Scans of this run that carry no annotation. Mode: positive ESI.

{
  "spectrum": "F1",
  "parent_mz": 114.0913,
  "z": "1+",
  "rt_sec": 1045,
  "MZ": [70.0651, 72.0807, 86.0600, 86.0964, 96.0807, 97.0650, 97.0841],
  "intensity": [4, 100, 8, 7, 15, 5, 16]
}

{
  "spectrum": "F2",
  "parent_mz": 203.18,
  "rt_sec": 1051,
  "MZ": [60.0153, 66.9640, 83.9735, 86.0646, 116.1071, 119.9731, 121.0996, 136.0058, 136.0619, 142.1225, 158.1173, 159.1210, 159.1492, 170.0715, 170.1047, 175.0073, 185.1648],
  "intensity": [4, 5, 6, 5, 12, 6, 5, 11, 11, 7, 8, 8, 28, 5, 6, 5, 100]
}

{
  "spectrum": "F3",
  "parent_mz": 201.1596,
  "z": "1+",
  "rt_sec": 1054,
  "MZ": [97.0760, 113.1073, 139.1230, 157.1337, 158.1176, 183.1492, 184.1332],
  "intensity": [5, 40, 9, 43, 100, 27, 32]
}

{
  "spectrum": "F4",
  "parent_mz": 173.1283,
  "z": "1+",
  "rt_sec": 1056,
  "MZ": [70.0650, 86.0838, 87.0916, 100.1120, 111.0917, 114.0913, 141.1023, 155.0703, 155.1179, 156.1021],
  "intensity": [12, 6, 100, 5, 18, 12, 4, 10, 47, 4]
}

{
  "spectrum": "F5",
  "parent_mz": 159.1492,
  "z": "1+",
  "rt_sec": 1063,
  "MZ": [72.0807, 98.0964, 100.0756, 101.0790, 114.0914, 115.0949, 115.1230, 116.1070, 131.0524, 140.1071, 141.1104, 141.1386, 142.0944, 142.1227],
  "intensity": [23, 21, 5, 6, 10, 9, 100, 70, 5, 10, 29, 29, 11, 70]
}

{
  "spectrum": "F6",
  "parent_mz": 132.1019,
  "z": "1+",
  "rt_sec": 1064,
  "MZ": [88.0756, 89.0790, 114.9716, 115.0504, 115.0946, 116.1070],
  "intensity": [34, 58, 5, 4, 7, 100]
}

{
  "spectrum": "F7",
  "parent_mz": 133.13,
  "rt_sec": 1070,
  "MZ": [72.0806, 88.0756, 89.0790, 115.0948, 116.1070],
  "intensity": [4, 36, 70, 7, 100]
}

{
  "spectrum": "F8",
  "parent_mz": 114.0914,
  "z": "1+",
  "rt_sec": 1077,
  "MZ": [72.0807, 86.0599, 86.0964, 96.0807, 97.0841],
  "intensity": [100, 7, 6, 13, 13]
}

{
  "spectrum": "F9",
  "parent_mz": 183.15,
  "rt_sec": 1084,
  "MZ": [72.0807, 105.0335, 111.0916, 112.0757, 124.1123, 125.1073, 137.1076, 138.0913, 138.1152, 138.9721, 139.1231, 140.1075, 140.1308, 142.1227, 165.1387, 183.1493],
  "intensity": [9, 29, 10, 10, 6, 36, 6, 13, 5, 4, 67, 5, 27, 5, 100, 79]
}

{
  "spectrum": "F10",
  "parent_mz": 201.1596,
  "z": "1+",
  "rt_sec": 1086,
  "MZ": [97.0760, 113.1074, 139.1231, 157.1337, 158.1176, 183.1493, 184.1333],
  "intensity": [5, 41, 8, 37, 100, 24, 31]
}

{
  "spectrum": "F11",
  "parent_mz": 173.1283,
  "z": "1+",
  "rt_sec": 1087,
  "MZ": [70.0651, 86.0837, 87.0916, 111.0442, 111.0917, 112.0759, 114.0914, 128.1434, 155.0703, 155.1180, 156.1021],
  "intensity": [13, 6, 100, 5, 17, 4, 14, 5, 12, 51, 5]
}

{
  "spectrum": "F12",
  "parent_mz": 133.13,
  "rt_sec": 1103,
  "MZ": [88.0757, 89.0790, 115.0948, 116.1070],
  "intensity": [35, 77, 12, 100]
}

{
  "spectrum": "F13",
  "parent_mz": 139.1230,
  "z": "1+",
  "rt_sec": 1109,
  "MZ": [50.8946, 62.0592, 77.8776, 78.9101, 80.0054, 88.1198, 96.0808, 97.0760, 98.0964, 111.0917, 122.0963, 124.0996, 127.0746, 131.0992, 136.0057, 139.1231],
  "intensity": [5, 6, 6, 6, 6, 6, 15, 49, 73, 86, 28, 14, 6, 7, 9, 100]
}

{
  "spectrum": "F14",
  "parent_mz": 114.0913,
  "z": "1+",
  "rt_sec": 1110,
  "MZ": [72.0807, 86.0600, 86.0963, 96.0807, 97.0647, 97.0841],
  "intensity": [100, 5, 6, 20, 4, 15]
}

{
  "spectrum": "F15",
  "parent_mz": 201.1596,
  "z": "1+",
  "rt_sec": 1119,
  "MZ": [97.0760, 113.1074, 139.1230, 157.1337, 158.1176, 183.1493, 184.1332],
  "intensity": [5, 41, 9, 42, 100, 27, 31]
}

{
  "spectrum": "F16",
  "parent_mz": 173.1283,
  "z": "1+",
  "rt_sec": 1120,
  "MZ": [70.0651, 87.0916, 111.0917, 112.0757, 114.0914, 128.1432, 129.1024, 141.1024, 155.0701, 155.1180],
  "intensity": [14, 100, 20, 5, 11, 4, 4, 6, 7, 50]
}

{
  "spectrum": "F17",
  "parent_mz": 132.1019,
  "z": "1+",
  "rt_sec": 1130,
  "MZ": [88.0756, 89.0790, 115.0947, 116.1070],
  "intensity": [54, 100, 13, 92]
}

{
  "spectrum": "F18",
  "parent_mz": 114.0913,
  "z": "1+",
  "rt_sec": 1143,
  "MZ": [72.0807, 86.0600, 86.0964, 96.0807, 97.0648, 97.0841],
  "intensity": [100, 6, 6, 15, 5, 13]
}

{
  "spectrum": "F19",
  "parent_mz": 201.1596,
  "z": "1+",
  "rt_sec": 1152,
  "MZ": [97.0760, 113.1073, 139.1230, 157.1337, 158.1176, 183.1492, 184.1332],
  "intensity": [5, 41, 9, 43, 100, 28, 34]
}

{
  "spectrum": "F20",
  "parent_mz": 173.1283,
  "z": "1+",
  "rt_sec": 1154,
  "MZ": [70.0651, 86.0838, 87.0916, 111.0917, 114.0913, 141.1022, 155.0703, 155.1179, 156.1017],
  "intensity": [18, 7, 100, 18, 13, 5, 9, 48, 6]
}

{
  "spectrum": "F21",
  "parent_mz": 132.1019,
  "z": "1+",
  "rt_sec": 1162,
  "MZ": [80.8928, 88.0756, 89.0790, 114.9718, 115.0945, 116.0706, 116.1070, 119.9746, 122.8442, 129.8274],
  "intensity": [4, 55, 100, 9, 9, 4, 100, 5, 5, 4]
}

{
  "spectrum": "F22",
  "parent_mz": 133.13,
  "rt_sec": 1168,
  "MZ": [88.0756, 89.0790, 115.0947, 116.0703, 116.1070],
  "intensity": [38, 83, 14, 4, 100]
}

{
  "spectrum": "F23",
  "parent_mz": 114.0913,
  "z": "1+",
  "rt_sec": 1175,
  "MZ": [72.0807, 86.0600, 86.0964, 96.0808, 97.0649, 97.0841],
  "intensity": [100, 6, 5, 13, 4, 13]
}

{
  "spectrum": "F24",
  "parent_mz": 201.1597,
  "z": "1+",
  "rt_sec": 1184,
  "MZ": [97.0760, 113.1073, 139.1230, 157.1336, 158.1176, 183.1492, 184.1332],
  "intensity": [5, 44, 10, 43, 100, 26, 33]
}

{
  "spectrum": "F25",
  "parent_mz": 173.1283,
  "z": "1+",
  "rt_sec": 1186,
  "MZ": [70.0650, 86.0838, 87.0916, 100.1122, 111.0917, 114.0914, 128.1434, 129.1020, 155.0703, 155.1180, 156.1019],
  "intensity": [16, 6, 100, 4, 25, 14, 8, 5, 10, 50, 4]
}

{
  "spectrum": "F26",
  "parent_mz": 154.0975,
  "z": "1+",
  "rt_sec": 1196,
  "MZ": [84.0807, 111.0917, 126.1027, 127.0866, 137.0710],
  "intensity": [22, 29, 10, 10, 100]
}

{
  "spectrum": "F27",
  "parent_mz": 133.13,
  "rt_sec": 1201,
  "MZ": [72.9142, 87.0230, 88.0756, 89.0790, 115.0947, 116.1070],
  "intensity": [4, 4, 45, 100, 16, 85]
}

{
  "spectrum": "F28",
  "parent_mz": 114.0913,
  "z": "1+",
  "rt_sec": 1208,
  "MZ": [72.0808, 86.0601, 86.0964, 96.0807, 97.0649, 97.0841],
  "intensity": [100, 6, 6, 15, 4, 16]
}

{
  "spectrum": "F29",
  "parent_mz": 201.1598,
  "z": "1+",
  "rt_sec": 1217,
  "MZ": [97.0759, 113.1073, 139.1230, 157.1336, 158.1175, 183.1492, 184.1332],
  "intensity": [5, 42, 10, 50, 100, 29, 34]
}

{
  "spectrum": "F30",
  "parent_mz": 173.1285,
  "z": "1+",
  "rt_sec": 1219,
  "MZ": [70.0651, 86.0838, 87.0917, 100.1119, 111.0917, 114.0913, 128.1433, 141.1021, 155.0703, 155.1180],
  "intensity": [11, 5, 100, 4, 19, 12, 5, 5, 11, 43]
}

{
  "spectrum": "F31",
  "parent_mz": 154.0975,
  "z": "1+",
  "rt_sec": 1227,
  "MZ": [84.0807, 111.0917, 126.1026, 127.0866, 137.0710],
  "intensity": [19, 27, 10, 9, 100]
}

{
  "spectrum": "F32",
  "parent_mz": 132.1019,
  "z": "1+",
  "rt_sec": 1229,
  "MZ": [64.9795, 70.9369, 88.0756, 89.0790, 114.9718, 115.0502, 115.0946, 116.1070, 119.9742],
  "intensity": [4, 4, 56, 100, 6, 5, 20, 87, 6]
}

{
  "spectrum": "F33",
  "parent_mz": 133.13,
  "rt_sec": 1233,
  "MZ": [65.0676, 70.0629, 85.0735, 87.0484, 88.0757, 89.0790, 97.0340, 113.8919, 115.0948, 116.1070, 119.9744, 125.0455],
  "intensity": [4, 5, 4, 4, 43, 100, 5, 4, 12, 90, 5, 4]
}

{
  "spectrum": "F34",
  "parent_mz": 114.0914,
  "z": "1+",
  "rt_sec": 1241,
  "MZ": [72.0807, 86.0600, 86.0964, 96.0807, 97.0842],
  "intensity": [100, 5, 5, 13, 14]
}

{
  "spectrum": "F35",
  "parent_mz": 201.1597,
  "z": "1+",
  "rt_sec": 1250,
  "MZ": [97.0760, 113.1073, 139.1230, 157.1336, 158.1175, 183.1492, 184.1331],
  "intensity": [4, 45, 11, 46, 100, 28, 35]
}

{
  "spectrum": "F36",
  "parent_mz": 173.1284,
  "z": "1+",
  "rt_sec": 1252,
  "MZ": [70.0651, 86.0838, 87.0916, 111.0917, 114.0913, 128.1434, 141.1023, 155.0703, 155.1180, 156.1018],
  "intensity": [16, 5, 100, 21, 11, 5, 5, 12, 42, 5]
}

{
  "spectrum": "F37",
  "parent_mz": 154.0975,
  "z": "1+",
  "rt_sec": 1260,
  "MZ": [84.0807, 111.0917, 126.1026, 127.0866, 137.0710],
  "intensity": [19, 28, 11, 9, 100]
}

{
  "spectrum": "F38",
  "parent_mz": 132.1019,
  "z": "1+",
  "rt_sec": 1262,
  "MZ": [61.9974, 64.0256, 68.9294, 83.9234, 88.0757, 89.0790, 115.0949, 116.1070, 119.9743, 121.0746],
  "intensity": [5, 5, 4, 4, 52, 100, 18, 100, 6, 4]
}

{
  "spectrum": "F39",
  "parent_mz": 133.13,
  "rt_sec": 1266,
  "MZ": [88.0757, 89.0790, 114.9713, 115.0948, 116.1070],
  "intensity": [34, 100, 4, 15, 88]
}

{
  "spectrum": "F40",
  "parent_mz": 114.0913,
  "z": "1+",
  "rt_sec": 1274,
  "MZ": [70.0651, 72.0807, 86.0600, 86.0965, 96.0808, 97.0648, 97.0841],
  "intensity": [4, 100, 6, 6, 20, 4, 17]
}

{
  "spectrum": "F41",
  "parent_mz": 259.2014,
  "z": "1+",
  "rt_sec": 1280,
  "MZ": [100.1120, 117.1386, 209.1649, 210.1489, 227.1755, 242.1388, 242.1749],
  "intensity": [18, 5, 100, 14, 55, 9, 5]
}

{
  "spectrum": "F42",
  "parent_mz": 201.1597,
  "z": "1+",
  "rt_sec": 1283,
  "MZ": [97.0760, 113.1074, 139.1231, 157.1337, 158.1176, 183.1493, 184.1333],
  "intensity": [5, 40, 10, 45, 100, 26, 34]
}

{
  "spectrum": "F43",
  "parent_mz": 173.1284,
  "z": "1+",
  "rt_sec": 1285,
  "MZ": [70.0650, 87.0916, 111.0917, 114.0913, 128.1432, 141.1023, 155.0703, 155.1180, 156.1019],
  "intensity": [15, 100, 19, 12, 7, 4, 7, 48, 4]
}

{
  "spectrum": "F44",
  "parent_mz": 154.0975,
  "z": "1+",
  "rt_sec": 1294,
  "MZ": [84.0807, 111.0917, 126.1026, 127.0866, 137.0710],
  "intensity": [23, 29, 11, 10, 100]
}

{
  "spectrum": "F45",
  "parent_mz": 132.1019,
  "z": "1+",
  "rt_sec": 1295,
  "MZ": [57.9391, 70.9109, 83.9325, 85.9318, 88.0334, 88.0756, 89.0790, 93.9555, 105.0370, 115.0948, 116.1070, 119.9739, 120.9668],
  "intensity": [4, 4, 4, 5, 4, 49, 100, 5, 4, 13, 93, 6, 4]
}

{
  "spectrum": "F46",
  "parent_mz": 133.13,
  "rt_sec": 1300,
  "MZ": [72.0183, 72.0808, 73.0549, 88.0756, 89.0790, 115.0947, 116.1070, 129.0904],
  "intensity": [4, 4, 4, 56, 93, 16, 100, 4]
}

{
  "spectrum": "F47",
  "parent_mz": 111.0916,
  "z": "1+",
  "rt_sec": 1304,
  "MZ": [59.9890, 69.0343, 70.0650, 96.8658],
  "intensity": [83, 100, 82, 98]
}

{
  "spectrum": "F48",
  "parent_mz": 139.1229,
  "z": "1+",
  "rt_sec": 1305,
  "MZ": [55.0522, 63.0247, 66.0156, 95.8922, 97.0760, 98.0964, 111.0917, 122.0965, 124.0994, 130.0193, 136.0054, 139.1231],
  "intensity": [6, 5, 8, 7, 35, 80, 100, 40, 32, 8, 10, 89]
}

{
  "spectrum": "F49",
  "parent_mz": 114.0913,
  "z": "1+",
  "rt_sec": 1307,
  "MZ": [70.0650, 72.0807, 86.0600, 86.0964, 96.0807, 97.0647, 97.0841],
  "intensity": [4, 100, 5, 6, 15, 5, 15]
}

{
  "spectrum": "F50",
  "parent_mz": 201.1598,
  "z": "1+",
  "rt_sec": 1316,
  "MZ": [97.0760, 113.1073, 139.1230, 157.1337, 158.1176, 183.1492, 184.1332],
  "intensity": [5, 40, 10, 43, 100, 28, 33]
}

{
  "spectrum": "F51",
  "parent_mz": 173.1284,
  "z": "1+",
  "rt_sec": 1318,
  "MZ": [70.0651, 86.0838, 87.0916, 111.0917, 114.0914, 128.1435, 141.1023, 155.0703, 155.1180],
  "intensity": [10, 6, 100, 21, 8, 6, 4, 7, 54]
}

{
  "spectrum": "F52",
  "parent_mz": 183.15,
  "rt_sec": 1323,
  "MZ": [72.0807, 105.0335, 111.0917, 112.0757, 125.1074, 136.0054, 138.0914, 138.1150, 139.1231, 140.1072, 140.1309, 142.1232, 165.1387, 183.1492],
  "intensity": [15, 44, 9, 12, 53, 4, 8, 6, 85, 6, 36, 5, 100, 81]
}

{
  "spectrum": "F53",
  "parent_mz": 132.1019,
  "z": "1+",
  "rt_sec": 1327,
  "MZ": [88.0756, 89.0790, 115.0503, 115.0949, 116.1070, 119.9741],
  "intensity": [37, 66, 6, 8, 100, 6]
}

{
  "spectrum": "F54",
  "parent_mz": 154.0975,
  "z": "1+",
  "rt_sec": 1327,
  "MZ": [84.0807, 111.0917, 126.1026, 127.0866, 137.0710],
  "intensity": [20, 27, 10, 10, 100]
}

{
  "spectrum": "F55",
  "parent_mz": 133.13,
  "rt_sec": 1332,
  "MZ": [72.0808, 73.0839, 77.0361, 85.1168, 88.0756, 89.0790, 115.0947, 116.0704, 116.1070, 120.8764],
  "intensity": [4, 5, 5, 4, 43, 100, 17, 4, 97, 4]
}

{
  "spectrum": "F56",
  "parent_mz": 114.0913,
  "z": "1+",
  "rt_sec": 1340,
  "MZ": [72.0807, 86.0600, 86.0964, 96.0807, 97.0648, 97.0841],
  "intensity": [100, 5, 8, 14, 5, 17]
}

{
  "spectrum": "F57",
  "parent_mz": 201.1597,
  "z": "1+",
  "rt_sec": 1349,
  "MZ": [97.0760, 113.1073, 139.1231, 157.1336, 158.1176, 183.1492, 184.1332],
  "intensity": [4, 40, 11, 43, 100, 27, 32]
}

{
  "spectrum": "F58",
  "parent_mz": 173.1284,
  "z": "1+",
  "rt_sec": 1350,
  "MZ": [70.0651, 87.0917, 100.1121, 111.0917, 114.0913, 129.1023, 141.1022, 155.0703, 155.1179],
  "intensity": [13, 100, 5, 21, 11, 4, 5, 6, 49]
}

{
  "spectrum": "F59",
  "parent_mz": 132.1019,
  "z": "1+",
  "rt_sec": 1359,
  "MZ": [88.0756, 89.0790, 89.0999, 100.9068, 114.9714, 115.0946, 116.1070, 121.9122],
  "intensity": [57, 100, 5, 4, 6, 14, 83, 4]
}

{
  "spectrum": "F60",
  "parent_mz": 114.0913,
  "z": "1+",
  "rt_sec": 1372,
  "MZ": [72.0807, 86.0964, 96.0807, 97.0842],
  "intensity": [100, 5, 16, 14]
}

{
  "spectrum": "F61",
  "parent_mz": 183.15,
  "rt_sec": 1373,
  "MZ": [72.0807, 105.0335, 111.0917, 112.0757, 125.1074, 137.1076, 137.9640, 138.0913, 139.1230, 140.1073, 140.1308, 165.1386, 166.1227, 183.1492],
  "intensity": [17, 41, 12, 13, 62, 6, 4, 9, 91, 5, 48, 89, 5, 100]
}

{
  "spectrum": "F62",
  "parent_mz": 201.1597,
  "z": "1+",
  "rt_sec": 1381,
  "MZ": [97.0760, 113.1073, 139.1231, 157.1336, 158.1176, 183.1492, 184.1332],
  "intensity": [5, 39, 11, 43, 100, 27, 33]
}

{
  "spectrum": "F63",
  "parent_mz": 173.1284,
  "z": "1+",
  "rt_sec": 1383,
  "MZ": [70.0651, 87.0916, 111.0917, 114.0914, 128.1433, 155.0706, 155.1179],
  "intensity": [14, 100, 15, 7, 4, 7, 42]
}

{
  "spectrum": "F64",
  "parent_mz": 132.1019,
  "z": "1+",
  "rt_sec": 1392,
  "MZ": [50.9489, 88.0756, 89.0790, 103.9615, 115.0502, 115.0945, 116.1070, 119.9741],
  "intensity": [4, 53, 90, 4, 5, 10, 100, 4]
}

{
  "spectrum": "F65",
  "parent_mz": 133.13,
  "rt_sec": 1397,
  "MZ": [88.0757, 89.0790, 103.0134, 115.0947, 116.1070],
  "intensity": [36, 80, 4, 21, 100]
}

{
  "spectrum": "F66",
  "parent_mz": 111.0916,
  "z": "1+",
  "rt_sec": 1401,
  "MZ": [50.0559, 56.9610, 74.9437, 74.9453, 94.0051, 95.1012, 97.0332],
  "intensity": [81, 84, 82, 78, 100, 80, 100]
}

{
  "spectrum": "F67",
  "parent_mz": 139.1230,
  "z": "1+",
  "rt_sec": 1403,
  "MZ": [52.9026, 56.0505, 71.9598, 75.8993, 86.8675, 90.9813, 96.0806, 97.0760, 98.0964, 111.0916, 119.9742, 122.0964, 124.0875, 124.0995, 136.0056, 139.1229],
  "intensity": [6, 5, 6, 7, 5, 5, 15, 37, 90, 100, 8, 37, 6, 35, 12, 80]
}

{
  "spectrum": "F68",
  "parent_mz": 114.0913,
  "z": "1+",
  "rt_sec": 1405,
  "MZ": [72.0807, 86.0600, 86.0964, 96.0808, 97.0841],
  "intensity": [100, 6, 6, 13, 14]
}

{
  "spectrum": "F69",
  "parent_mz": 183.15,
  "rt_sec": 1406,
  "MZ": [72.0807, 105.0335, 111.0917, 112.0757, 124.1118, 125.1074, 137.1074, 138.0912, 138.1152, 139.1230, 140.1074, 140.1308, 165.1386, 183.1492],
  "intensity": [17, 41, 10, 17, 7, 57, 5, 6, 6, 100, 7, 65, 96, 83]
}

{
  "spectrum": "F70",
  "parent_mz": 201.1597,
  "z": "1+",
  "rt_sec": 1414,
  "MZ": [97.0760, 113.1073, 139.1230, 157.1336, 158.1176, 183.1492, 184.1332],
  "intensity": [4, 44, 12, 43, 100, 27, 35]
}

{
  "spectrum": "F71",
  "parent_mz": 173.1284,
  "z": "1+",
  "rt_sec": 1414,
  "MZ": [70.0651, 86.0838, 87.0916, 111.0917, 114.0913, 128.1433, 155.0704, 155.1180],
  "intensity": [14, 6, 100, 17, 12, 5, 8, 48]
}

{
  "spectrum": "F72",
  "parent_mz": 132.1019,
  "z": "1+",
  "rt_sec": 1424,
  "MZ": [73.0841, 76.0217, 76.9456, 88.0756, 89.0790, 115.0499, 115.0948, 116.1070],
  "intensity": [5, 4, 5, 36, 78, 5, 14, 100]
}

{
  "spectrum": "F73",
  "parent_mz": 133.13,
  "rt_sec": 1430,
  "MZ": [50.9642, 84.8906, 88.0757, 89.0790, 115.0502, 115.0946, 116.0711, 116.1070],
  "intensity": [4, 4, 40, 82, 4, 10, 4, 100]
}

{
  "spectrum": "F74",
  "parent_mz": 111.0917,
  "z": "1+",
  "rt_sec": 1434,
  "MZ": [50.9846, 54.0129, 55.9063, 57.9175, 72.9350, 74.0464, 108.9918],
  "intensity": [88, 97, 92, 83, 100, 85, 91]
}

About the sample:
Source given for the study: environmental samples
Instrument: LTQ Orbitrap Velos Pro
Preparation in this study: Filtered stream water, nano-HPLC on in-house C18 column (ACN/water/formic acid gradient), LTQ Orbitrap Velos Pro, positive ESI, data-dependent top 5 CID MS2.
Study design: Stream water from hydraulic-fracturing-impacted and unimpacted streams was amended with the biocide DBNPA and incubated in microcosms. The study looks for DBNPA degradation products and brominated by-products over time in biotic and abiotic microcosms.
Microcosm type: abiotic
Time: day 14
Material: stream water
Treatment: DBNPA biocide
Setting: West Elk stream
Health: hydraulic fracturing unimpacted
Dataset: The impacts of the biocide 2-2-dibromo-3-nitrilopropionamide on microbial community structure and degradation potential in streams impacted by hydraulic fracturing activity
